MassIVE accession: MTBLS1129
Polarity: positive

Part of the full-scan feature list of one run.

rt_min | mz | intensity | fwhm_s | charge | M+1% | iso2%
10.60 | 822.535 | 4.9e4 | 2 | 1 | 33 | -
10.60 | 810.596 | 7.8e5 | 2 | 1 | 29 | 18
10.60 | 756.546 | 8.6e4 | 2 | 1 | 35 | -
10.60 | 778.550 | 7.1e4 | 2 | 2 | 65 | -
10.60 | 844.539 | 7.0e4 | 2 | 1 | 36 | -
10.60 | 344.873 | 5.0e4 | 1 | - | - | -
10.61 | 760.585 | 7.4e6 | 2 | 1 | 35 | 7
10.61 | 758.573 | 3.8e6 | 2 | 1 | 35 | -
10.61 | 786.600 | 2.8e6 | 2 | 1 | 37 | 29
10.61 | 784.582 | 1.5e6 | 2 | 1 | 33 | -
10.61 | 703.573 | 1.1e6 | 2 | 1 | 34 | 13
10.61 | 399.772 | 5.5e5 | 2 | 2 | 37 | -
10.61 | 478.327 | 3.4e5 | 2 | 1 | 24 | -
10.61 | 214.918 | 3.2e5 | 2 | - | - | -
10.61 | 746.600 | 2.9e5 | 2 | 1 | 37 | 11
10.61 | 760.863 | 2.7e5 | 2 | 1 | 12 | -
10.61 | 371.264 | 2.3e5 | 2 | 2 | 37 | -
10.61 | 732.555 | 2.1e5 | 2 | 1 | 32 | -
10.61 | 412.778 | 2.0e5 | 2 | 2 | 43 | -
10.61 | 744.588 | 1.8e5 | 2 | 1 | 37 | -
10.61 | 504.344 | 1.5e5 | 2 | 1 | 26 | -
10.61 | 734.566 | 1.3e5 | 2 | 1 | 19 | -
10.61 | 772.616 | 1.3e5 | 1 | 1 | 41 | 59
10.61 | 758.848 | 1.2e5 | 2 | 1 | 9 | -
10.61 | 794.596 | 1.1e5 | 2 | 1 | 29 | -
10.61 | 750.539 | 1.0e5 | 2 | 1 | 53 | 75
10.61 | 411.771 | 9.7e4 | 2 | 2 | 45 | -
10.61 | 792.569 | 9.1e4 | 2 | 2 | 53 | -
10.61 | 255.942 | 8.8e4 | 2 | - | - | -
10.61 | 752.555 | 7.8e4 | 2 | - | - | -
10.61 | 413.786 | 7.4e4 | 2 | 2 | 40 | -
10.61 | 319.193 | 7.1e4 | 2 | 1 | 21 | -
10.61 | 321.210 | 6.9e4 | 2 | 1 | 17 | -
10.61 | 506.359 | 6.8e4 | 2 | 1 | 25 | -
10.61 | 724.523 | 6.8e4 | 2 | - | - | -
10.61 | 770.615 | 6.3e4 | 1 | 1 | 45 | -
10.61 | 786.881 | 6.2e4 | 2 | 1 | 8 | -
10.61 | 391.776 | 5.7e4 | 2 | 2 | 61 | -
10.61 | 464.749 | 5.7e4 | 2 | 2 | 50 | -
10.61 | 791.559 | 4.6e4 | 2 | 2 | 92 | -
